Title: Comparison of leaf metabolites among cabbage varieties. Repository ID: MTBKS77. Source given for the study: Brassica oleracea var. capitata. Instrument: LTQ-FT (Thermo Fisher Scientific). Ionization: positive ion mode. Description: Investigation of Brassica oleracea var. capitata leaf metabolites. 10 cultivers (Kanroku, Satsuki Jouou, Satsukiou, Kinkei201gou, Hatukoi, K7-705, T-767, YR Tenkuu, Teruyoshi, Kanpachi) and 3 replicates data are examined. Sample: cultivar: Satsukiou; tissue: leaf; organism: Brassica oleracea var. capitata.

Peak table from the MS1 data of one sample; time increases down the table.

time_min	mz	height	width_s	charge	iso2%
41.88	725.439	8.9e3	24	-	-
41.88	376.288	8.5e3	16	-	-
41.91	253.086	2.3e4	28	-	-
41.91	117.589	1.3e4	36	-	-
41.91	672.469	1.1e4	10	-	-
41.91	1102.623	9.8e3	31	-	-
41.91	657.265	8.5e3	26	-	-
41.94	710.471	1.2e4	51	-	-
41.97	726.332	1.2e4	14	-	-
41.97	709.510	1.0e4	66	-	-
42.00	778.558	2.3e4	116	-	-
42.00	1293.756	9.5e3	17	-	-
42.03	188.020	2.3e4	12	-	-
42.03	707.480	1.6e4	78	-	-
42.03	345.282	1.5e4	81	-	-
42.03	653.381	1.4e4	14	-	-
42.03	378.018	1.2e4	56	-	-
42.06	541.615	1.2e4	14	-	-
42.06	117.589	1.1e4	25	-	-
42.06	304.646	9.1e3	54	-	-
42.06	724.456	8.8e3	48	-	-
42.09	685.467	1.6e4	29	-	-
42.09	389.112	1.4e4	44	-	-
42.09	712.488	1.3e4	11	-	-
42.12	541.281	3.5e4	97	-	-
42.12	308.000	2.9e4	18	-	-
42.12	189.019	1.2e4	18	-	-
42.12	778.469	1.1e4	105	-	-
42.12	701.475	1.1e4	11	-	-
42.15	610.273	1.7e4	16	-	-
42.15	389.259	1.3e4	55	-	-
42.15	708.436	1.1e4	118	-	-
42.15	684.468	1.0e4	31	-	-
42.15	609.315	9.8e3	37	-	-
42.17	381.035	4.1e4	14	-	-
42.17	338.341	3.6e4	25	-	-
42.17	835.520	1.9e4	30	-	-
42.17	833.473	1.4e4	80	-	-
42.20	327.271	1.6e4	39	-	-
42.20	1101.633	1.5e4	21	1	-
42.20	235.185	1.1e4	42	-	-
42.23	249.206	1.6e4	7	-	-
42.23	376.021	1.5e4	21	-	-
42.23	188.021	1.2e4	44	-	-
42.23	559.364	1.1e4	65	-	-
42.26	583.414	3.2e4	25	-	-
42.26	932.630	1.4e4	27	-	-
42.29	609.270	3.7e4	27	-	-
42.29	235.035	1.5e4	7	-	-
42.29	852.561	1.3e4	34	-	-
42.29	389.271	1.1e4	65	-	-
42.32	480.308	2.4e4	13	-	-
42.32	1134.747	1.1e4	56	-	-
42.32	834.477	9.3e3	71	-	-
42.32	707.493	9.2e3	33	-	-
42.35	693.449	3.7e4	471	-	-
42.35	309.997	2.3e4	27	-	-
42.35	836.538	1.6e4	104	-	-
42.35	833.500	1.3e4	69	-	-
42.38	188.018	2.4e4	74	-	-
42.38	253.086	1.6e4	11	-	-
42.41	249.206	1.3e4	11	-	-
42.41	117.590	1.0e4	93	-	-
42.44	382.029	3.8e4	65	-	-
42.44	376.021	1.6e4	16	-	-
42.44	1125.607	1.0e4	31	-	-
42.44	725.439	8.9e3	24	-	-
42.47	709.496	1.7e4	75	-	-
42.47	189.018	1.5e4	55	-	-
42.47	378.049	8.4e3	24	-	-
42.54	671.464	2.9e4	63	-	-
42.54	223.483	1.1e4	40	-	-
42.54	712.463	8.6e3	40	-	-
42.57	266.232	3.5e4	34	-	-
42.57	188.019	2.6e4	27	-	-
42.57	1318.756	9.6e3	11	-	-
42.57	117.590	8.7e3	45	-	-
42.60	811.402	2.2e4	33	-	-
42.60	253.086	2.0e4	42	-	-
42.60	249.206	1.5e4	13	-	-
42.60	1101.767	9.9e3	45	1	-
42.60	223.486	9.4e3	16	-	-
42.60	819.415	8.9e3	16	-	-
42.63	724.457	1.0e4	25	-	-
42.66	703.510	2.8e4	250	-	-
42.66	327.271	1.8e4	18	-	-
42.66	189.018	1.6e4	87	-	-
42.66	376.052	8.5e3	20	-	-
42.69	697.480	1.4e4	173	1	-
42.69	610.296	1.3e4	11	-	-
42.69	685.507	1.1e4	49	-	-
42.72	376.021	1.3e4	11	-	-
42.72	726.331	9.7e3	20	-	-
42.75	308.000	2.9e4	26	-	-
42.75	1118.764	1.6e4	159	1	-
42.75	685.496	1.3e4	99	-	-
42.75	709.510	1.1e4	25	-	-
42.75	341.251	9.0e3	52	-	-
42.78	545.944	9.4e3	29	-	-
42.81	377.046	1.5e4	24	-	-
42.81	464.130	1.1e4	9	-	-
42.84	834.522	4.5e4	294	1	-
42.84	117.589	1.2e4	58	-	-
42.87	266.232	3.0e4	67	-	-
42.87	522.355	2.3e4	18	-	-
42.87	1317.753	1.5e4	57	-	-
42.87	707.449	1.4e4	18	-	-
42.87	605.381	9.0e3	26	-	-
42.87	540.957	8.5e3	24	-	-
42.90	1146.753	1.6e4	11	-	-
42.90	709.467	1.2e4	11	-	-
42.90	556.173	9.7e3	54	-	-
42.93	778.523	3.1e4	29	-	-
42.93	540.593	1.3e4	18	-	-
42.93	224.186	1.0e4	18	-	-
42.96	188.019	2.3e4	20	-	-
42.96	694.452	1.7e4	86	-	-
42.96	1101.765	1.3e4	18	-	-
42.96	562.344	8.9e3	49	-	-
42.99	309.997	2.4e4	57	-	-
43.02	621.271	2.1e4	33	-	-
43.02	1101.618	1.5e4	117	-	-
43.02	117.589	1.2e4	24	-	-
43.02	710.451	1.1e4	88	-	-
43.02	726.473	9.9e3	27	-	-
43.02	117.591	8.9e3	29	-	-
43.05	685.466	1.7e4	20	-	-
43.05	1125.607	1.2e4	20	-	-
43.05	811.902	1.0e4	18	-	-
43.08	327.271	2.2e4	29	-	-
43.08	1121.732	1.7e4	101	-	-
43.08	714.507	9.9e3	32	-	-
43.11	707.433	2.0e4	292	-	-
43.11	712.488	1.8e4	55	-	-
43.11	1124.723	1.8e4	85	-	-
43.11	641.270	1.4e4	46	-	-
43.11	1104.706	1.3e4	85	-	-
43.11	565.350	1.2e4	7	-	-
43.11	728.509	1.2e4	18	-	-
43.11	711.479	1.1e4	7	-	-
43.14	188.019	2.5e4	15	-	-
43.14	338.342	1.4e4	46	-	-
43.14	378.018	1.1e4	11	-	-
43.14	561.826	9.0e3	17	-	-
43.17	253.086	2.0e4	22	-	-
43.17	376.022	1.7e4	26	-	-
43.17	189.019	9.7e3	31	-	-
43.20	495.114	2.0e4	83	-	-
43.20	812.419	1.4e4	22	-	-
43.20	1315.741	1.3e4	17	-	-
43.20	1118.793	9.7e3	80	-	-
43.24	1123.716	2.2e4	53	-	-
43.24	537.149	1.0e4	49	-	-
43.24	1125.727	9.1e3	33	-	-
43.27	188.019	2.6e4	20	-	-
43.27	541.614	9.3e3	32	-	-
43.30	327.271	2.2e4	30	-	-
43.30	405.196	1.3e4	15	-	-
43.30	304.645	8.9e3	15	-	-
43.33	850.545	3.2e4	234	-	-
43.33	463.130	2.6e4	280	-	-
43.33	389.111	9.3e3	20	-	-
43.33	342.732	9.0e3	9	-	-
43.39	711.513	1.1e4	35	-	-
43.39	447.250	1.1e4	17	-	-
43.39	725.439	1.1e4	33	-	-
43.39	377.047	9.0e3	22	-	-
43.42	851.548	1.9e4	30	-	-
43.42	932.632	1.5e4	48	-	-
43.42	378.018	1.3e4	34	-	-
43.42	189.019	1.3e4	17	-	-
43.45	1146.754	1.1e4	15	-	-
43.45	598.491	1.0e4	26	-	-
43.48	1495.820	1.5e4	147	-	-
43.48	1318.757	1.4e4	15	-	-
43.48	810.341	8.9e3	37	-	-
43.51	480.157	2.2e4	131	-	-
43.51	380.041	1.7e4	30	-	-
43.51	249.206	1.6e4	37	-	-
43.54	253.086	1.5e4	11	-	-
43.54	782.569	9.2e3	20	-	-
43.58	713.503	2.0e4	8	-	-
43.58	224.185	1.2e4	45	-	-
43.58	608.266	9.3e3	17	-	-
43.61	308.000	2.7e4	42	-	-
43.61	711.463	1.7e4	156	1	-
43.61	834.504	1.1e4	19	-	-
43.64	236.182	3.1e4	21	1	-
43.64	685.451	2.0e4	444	-	-
43.64	556.172	1.3e4	24	-	-
43.67	1101.628	1.8e4	87	-	-
43.67	617.382	9.9e3	15	-	-
43.70	784.586	1.3e4	30	-	-
43.70	304.634	1.3e4	36	-	-
43.70	824.545	9.6e3	51	-	-
43.70	189.020	8.8e3	36	-	-
43.73	188.019	2.5e4	36	-	-
43.73	253.086	1.5e4	10	-	-
43.73	117.589	1.4e4	45	-	-
43.77	382.029	3.0e4	21	-	-
